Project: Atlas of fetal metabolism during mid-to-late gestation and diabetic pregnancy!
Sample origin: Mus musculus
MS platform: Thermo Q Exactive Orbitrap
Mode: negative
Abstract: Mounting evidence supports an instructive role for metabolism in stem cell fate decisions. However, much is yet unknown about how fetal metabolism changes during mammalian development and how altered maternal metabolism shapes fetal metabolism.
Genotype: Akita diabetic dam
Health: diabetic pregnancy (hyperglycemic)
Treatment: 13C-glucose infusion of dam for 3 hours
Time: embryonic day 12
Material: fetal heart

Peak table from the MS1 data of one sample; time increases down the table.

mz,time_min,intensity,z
97.0254,6.27,2.1e4,-
488.2619,6.27,1.6e4,-
122.0230,6.27,1.5e4,-
465.2038,6.27,1.5e4,-
145.1216,6.27,1.3e4,-
181.0272,6.33,1.8e5,-
146.0229,6.33,1.3e5,-
116.0336,6.33,1.2e5,-
318.1019,6.33,5.1e4,-
178.1070,6.33,3.7e4,-
157.0103,6.33,3.6e4,-
356.1183,6.33,2.9e4,-
304.1000,6.33,2.9e4,-
319.1049,6.33,2.0e4,-
258.0735,6.33,1.9e4,-
152.9942,6.33,1.9e4,-
137.0324,6.38,1.6e5,-
135.0239,6.38,1.3e5,-
210.9998,6.38,1.1e5,-
321.1116,6.38,1.1e5,-
372.1129,6.38,9.4e4,-
293.0477,6.38,8.3e4,-
296.1335,6.38,6.9e4,-
267.0239,6.38,4.1e4,-
406.1463,6.38,3.8e4,-
184.9337,6.38,2.9e4,-
135.0382,6.38,2.5e4,-
144.9656,6.38,1.8e4,-
328.1013,6.38,1.7e4,-
213.1845,6.38,1.5e4,-
271.0658,6.43,2.1e5,-
135.0227,6.43,1.4e5,-
303.0567,6.43,1.2e5,-
135.0334,6.43,1.1e5,-
278.0551,6.43,1.0e5,-
322.0809,6.43,7.4e4,-
329.0975,6.43,7.1e4,-
140.9175,6.43,5.9e4,-
142.9155,6.43,5.2e4,-
135.0213,6.43,5.0e4,-
346.1160,6.43,3.6e4,-
326.0875,6.43,3.4e4,-
184.9679,6.43,3.2e4,-
343.0864,6.43,3.0e4,-
144.1013,6.43,1.6e4,-
146.0805,6.49,2.3e5,-
193.8138,6.49,1.4e5,-
135.0109,6.49,1.3e5,-
177.8431,6.49,9.0e4,-
192.9867,6.49,8.8e4,-
205.0361,6.49,8.7e4,-
198.8067,6.49,6.6e4,-
207.0281,6.49,6.4e4,-
257.8178,6.49,6.3e4,-
194.0938,6.49,5.6e4,-
135.0324,6.49,5.2e4,-
255.8208,6.49,5.1e4,-
456.1288,6.49,2.7e4,-
74.9603,6.49,2.2e4,-
309.0617,6.49,2.0e4,-
260.9789,6.54,1.8e5,-
258.9811,6.54,1.8e5,-
80.9152,6.54,1.3e5,-
78.9172,6.54,1.1e5,-
220.0386,6.54,1.1e5,-
282.1180,6.54,9.9e4,-
206.0080,6.54,9.5e4,-
411.0806,6.54,7.1e4,-
230.0706,6.54,7.1e4,-
303.0004,6.54,6.9e4,-
96.9786,6.54,6.8e4,-
254.0319,6.54,6.4e4,-
127.0244,6.54,6.2e4,-
232.0675,6.54,5.6e4,-
216.9524,6.54,5.2e4,-
265.0011,6.54,4.9e4,-
214.9544,6.54,4.8e4,-
266.9992,6.54,4.8e4,-
256.0290,6.54,4.7e4,-
318.0001,6.54,4.6e4,-
371.0811,6.54,4.6e4,-
327.0550,6.54,4.4e4,-
211.0820,6.54,4.3e4,-
316.0021,6.54,4.1e4,-
135.0487,6.54,3.8e4,-
226.0375,6.54,3.8e4,-
335.0409,6.54,3.5e4,-
178.0704,6.54,3.5e4,-
359.0462,6.54,3.3e4,-
110.9741,6.54,3.3e4,-
185.0746,6.54,3.0e4,-
169.8323,6.54,2.8e4,-
216.0861,6.54,2.4e4,-
100.9694,6.54,2.4e4,-
388.1164,6.54,2.2e4,-
94.9234,6.59,2.2e5,-
320.0905,6.59,1.7e5,-
201.0752,6.59,1.1e5,-
196.0634,6.59,1.1e5,-
218.9393,6.59,9.3e4,-
150.8848,6.59,6.1e4,-
220.9362,6.59,5.9e4,-
346.0693,6.59,5.4e4,-
330.0591,6.59,4.9e4,-
273.1000,6.59,4.5e4,-
188.0661,6.59,4.3e4,-
383.0448,6.59,4.1e4,-
236.0760,6.59,4.0e4,-
361.9727,6.59,3.8e4,-
283.0285,6.59,3.2e4,-
372.0851,6.59,3.1e4,-
289.0684,6.59,2.9e4,-
319.0033,6.59,2.6e4,-
197.9417,6.59,2.4e4,-
164.8344,6.64,2.1e5,-
208.9330,6.64,1.8e5,-
325.0930,6.64,1.1e5,1
347.1011,6.64,9.6e4,-
317.1072,6.64,9.4e4,-
306.0113,6.64,9.4e4,-
179.8404,6.64,8.8e4,-
210.9301,6.64,8.3e4,-
132.8661,6.64,7.5e4,-
152.8819,6.64,6.6e4,-
316.0787,6.64,6.5e4,-
96.9573,6.64,6.1e4,-
219.0860,6.64,5.5e4,-
96.9708,6.64,5.2e4,-
209.0285,6.64,4.8e4,-
348.0854,6.64,4.5e4,-
158.8450,6.64,4.5e4,-
363.9696,6.64,4.4e4,-
134.8633,6.64,4.2e4,-
331.1133,6.64,3.9e4,-
378.0802,6.64,3.8e4,-
170.8317,6.64,3.7e4,-
141.9785,6.64,3.2e4,-
353.0878,6.64,3.2e4,-
214.0475,6.64,2.9e4,-
358.1245,6.64,2.7e4,-
136.8613,6.64,2.4e4,-
284.0985,6.64,2.2e4,-
250.0919,6.70,2.6e5,-
283.1125,6.70,2.2e5,1
260.9966,6.70,1.9e5,1
320.0751,6.70,1.6e5,-
256.1120,6.70,1.5e5,-
326.0631,6.70,1.4e5,-
304.0144,6.70,1.3e5,-
160.0597,6.70,1.3e5,-
253.1020,6.70,1.2e5,1
133.0504,6.70,1.2e5,-
345.1021,6.70,1.1e5,-
251.0951,6.70,8.9e4,-
285.1192,6.70,8.4e4,-
572.0769,6.70,8.1e4,-
252.0985,6.70,7.1e4,-
269.0145,6.70,7.0e4,-
338.0607,6.70,6.8e4,-
267.0169,6.70,6.4e4,-
285.0441,6.70,6.3e4,-
162.0665,6.70,6.0e4,-
292.0886,6.70,5.2e4,-
322.0722,6.70,5.0e4,-
328.0602,6.70,4.9e4,-
224.0609,6.70,4.2e4,-
324.0963,6.70,4.2e4,-
259.1222,6.70,3.4e4,-
289.0784,6.70,3.4e4,-
227.1021,6.70,3.2e4,-
344.0808,6.70,2.6e4,-
362.0259,6.70,2.4e4,-
457.1429,6.70,2.3e4,-
229.0702,6.70,2.2e4,-
288.9915,6.75,2.0e5,-
290.9895,6.75,1.8e5,-
290.0870,6.75,1.6e5,-
222.0637,6.75,1.3e5,-
371.1345,6.75,9.5e4,-
192.0497,6.75,9.5e4,-
373.0970,6.75,9.3e4,-
184.0802,6.75,8.2e4,-
377.1546,6.75,6.6e4,-
369.1187,6.75,4.2e4,-
372.1380,6.75,4.1e4,-
311.1070,6.75,3.9e4,-
176.0550,6.75,3.7e4,-
247.0812,6.75,2.6e4,-
344.0722,6.75,2.5e4,-
176.0079,6.80,2.1e5,-
250.0491,6.80,2.0e5,-
401.0915,6.80,1.6e5,1
250.0587,6.80,1.3e5,-
300.1284,6.80,1.2e5,-
251.0525,6.80,1.2e5,-
189.0865,6.80,1.1e5,-
399.1293,6.80,1.0e5,-
161.0074,6.80,9.7e4,-
321.0476,6.80,8.7e4,-
216.0288,6.80,8.2e4,-
251.0620,6.80,8.1e4,-
178.0050,6.80,6.7e4,-
216.0494,6.80,6.4e4,-
256.0483,6.80,6.1e4,-
308.1157,6.80,4.9e4,-
244.0661,6.80,4.8e4,-
252.0558,6.80,4.8e4,-
360.0853,6.80,4.1e4,-
195.0287,6.80,3.7e4,-
118.0449,6.80,3.6e4,-
254.0626,6.80,3.3e4,-
118.0529,6.80,2.2e4,-
269.2474,6.80,1.9e4,-
134.8929,6.85,1.9e5,-
328.1232,6.85,1.7e5,-
385.1139,6.85,1.7e5,1
362.1009,6.85,1.6e5,1
249.0458,6.85,1.3e5,-
189.0751,6.85,1.1e5,-
252.0655,6.85,9.0e4,-
377.1284,6.85,8.6e4,-
391.1341,6.85,6.9e4,-
195.0185,6.85,6.7e4,-
195.0775,6.85,6.7e4,-
344.0900,6.85,5.7e4,-
384.1178,6.85,5.6e4,-
177.0389,6.85,5.5e4,-
72.0075,6.85,5.4e4,-
257.0531,6.85,4.9e4,-
245.0550,6.85,3.8e4,-
214.9948,6.85,3.7e4,-
186.0868,6.85,3.5e4,-
195.0102,6.85,3.0e4,-
331.0699,6.85,2.8e4,-
274.1761,6.85,2.3e4,-
381.0704,6.91,2.4e5,1
201.0696,6.91,2.2e5,-
272.0610,6.91,1.5e5,-
413.1088,6.91,1.2e5,-
435.1334,6.91,1.1e5,-
198.0595,6.91,1.1e5,1
375.1132,6.91,8.7e4,-
299.0232,6.91,6.0e4,-
292.0709,6.91,5.3e4,-
376.0644,6.91,5.3e4,-
302.0713,6.91,4.6e4,-
229.0815,6.91,3.8e4,-
300.1190,6.91,3.6e4,-
190.0307,6.96,2.3e5,2
79.9552,6.96,2.1e5,-
521.0304,6.96,2.1e5,-
179.0334,6.96,1.9e5,-
218.0320,6.96,1.6e5,-
298.1128,6.96,1.6e5,-
231.0973,6.96,1.2e5,-
239.0759,6.96,1.1e5,-
219.0352,6.96,1.1e5,-
646.0448,6.96,1.0e5,-
282.0500,6.96,9.9e4,-
304.1329,6.96,8.3e4,-
396.0167,6.96,8.2e4,-
585.1219,6.96,6.7e4,-
413.1320,6.96,6.3e4,-
205.0700,6.96,6.0e4,-
297.9709,6.96,5.4e4,-
427.1239,6.96,5.3e4,-
399.0928,6.96,4.4e4,-
222.0451,6.96,3.9e4,-
233.0289,6.96,3.8e4,-
139.0132,6.96,3.1e4,-
383.0980,7.01,1.4e5,-
337.0896,7.01,1.3e5,-
338.0929,7.01,8.7e4,-
320.0639,7.01,8.3e4,-
397.1134,7.01,6.7e4,-
312.1051,7.01,5.9e4,-
403.1337,7.01,3.7e4,-
282.0637,7.01,3.2e4,-
375.1390,7.01,3.1e4,-
170.0556,7.01,2.8e4,-
999.1054,7.06,1.6e5,-
812.5821,7.06,7.1e4,-
382.1015,7.06,3.5e4,-
250.0192,7.12,1.4e5,-
248.9758,7.12,9.6e4,-
756.1508,7.12,9.0e4,-
299.0997,7.12,8.8e4,-
226.0471,7.12,8.2e4,-
811.5842,7.12,7.6e4,-
936.5984,7.12,7.6e4,-
81.9512,7.12,5.7e4,-
93.9709,7.12,3.7e4,-
105.0540,7.12,3.1e4,-
374.0347,7.17,2.0e5,-
205.0336,7.17,1.8e5,-
631.1372,7.17,1.4e5,-
193.0124,7.17,1.2e5,-
242.0785,7.17,9.4e4,-
167.9956,7.17,7.8e4,-
207.9882,7.17,6.9e4,-
136.8898,7.17,6.6e4,-
881.1633,7.17,5.5e4,-
206.0371,7.17,4.8e4,-
224.0549,7.17,4.0e4,-
302.0994,7.17,3.9e4,-
111.0071,7.17,2.7e4,-
253.0848,7.17,2.1e4,-
249.0641,7.22,9.7e4,-
140.0699,7.22,8.0e4,-
372.1278,7.22,7.1e4,-
440.0352,7.22,6.8e4,-
128.0058,7.22,5.7e4,-
170.0442,7.22,5.4e4,-
376.1333,7.22,5.2e4,-
329.1229,7.22,4.9e4,-
126.9982,7.22,4.9e4,-
149.9849,7.22,3.2e4,-
123.9936,7.27,2.5e5,-
309.0860,7.27,2.3e5,-
181.0613,7.27,1.6e5,-
369.1091,7.27,1.5e5,-
387.1631,7.27,1.3e5,-
880.1466,7.27,1.1e5,-
102.0261,7.27,1.1e5,-
124.0270,7.27,1.1e5,-
116.9267,7.27,8.0e4,-
106.9790,7.27,7.2e4,-
88.0478,7.27,6.4e4,-
198.0061,7.27,5.7e4,-
103.0295,7.27,5.6e4,-
182.9281,7.27,4.6e4,-
404.1110,7.27,4.6e4,-
184.9875,7.27,3.4e4,-
197.9739,7.27,3.2e4,-
182.0191,7.27,3.0e4,-
243.0861,7.27,2.9e4,-
88.0291,7.27,2.8e4,-
630.1176,7.32,2.5e5,-
336.0955,7.32,2.1e5,-
248.0706,7.32,2.0e5,-
308.0819,7.32,1.6e5,-
175.0595,7.32,1.5e5,-
755.1313,7.32,1.4e5,-
370.1127,7.32,1.3e5,1
330.0749,7.32,1.1e5,-
80.9635,7.32,1.1e5,-
119.9743,7.32,9.9e4,-
432.1269,7.32,9.5e4,1
211.0809,7.32,9.2e4,-
349.0643,7.32,7.9e4,-
379.1438,7.32,7.4e4,-
402.1625,7.32,6.6e4,-
88.0300,7.32,6.1e4,-
277.0574,7.32,5.6e4,-
395.0778,7.32,5.5e4,-
163.0506,7.32,5.5e4,-
209.0077,7.32,5.3e4,-
438.1471,7.32,5.0e4,-
507.0992,7.32,4.8e4,-
215.0082,7.32,4.7e4,-
232.0812,7.32,4.6e4,-
232.0236,7.32,4.0e4,-
334.0702,7.32,3.7e4,-
185.0438,7.32,3.7e4,-
73.5666,7.32,3.5e4,-
180.0578,7.37,2.5e5,-
310.1236,7.37,2.4e5,1
105.0361,7.37,2.1e5,-
74.0223,7.37,1.7e5,-
114.0262,7.37,1.5e5,-
167.0640,7.37,1.5e5,-
90.0260,7.37,1.4e5,-
368.1058,7.37,1.4e5,-
180.0285,7.37,1.3e5,-
115.0295,7.37,1.1e5,-
316.1443,7.37,1.0e5,-
636.1717,7.37,1.0e5,-
120.0364,7.37,9.3e4,-
313.1336,7.37,8.9e4,-
366.1069,7.37,8.2e4,-
116.0333,7.37,7.0e4,-
95.0121,7.37,5.6e4,-
144.0366,7.37,5.6e4,-
886.2002,7.37,5.4e4,-
152.0423,7.37,5.3e4,-
72.0156,7.37,5.2e4,-
255.0754,7.37,5.0e4,-
131.0573,7.37,4.9e4,-
164.0538,7.37,4.8e4,-
222.0604,7.37,4.6e4,-
358.0794,7.37,4.4e4,-
73.0190,7.37,4.2e4,-
761.1860,7.37,4.0e4,-
632.1137,7.37,3.7e4,-
123.9005,7.37,3.6e4,-
721.0966,7.37,3.4e4,-
90.0171,7.37,3.0e4,-
143.0332,7.42,2.3e5,-
276.0840,7.42,1.8e5,-
173.0438,7.42,1.6e5,-
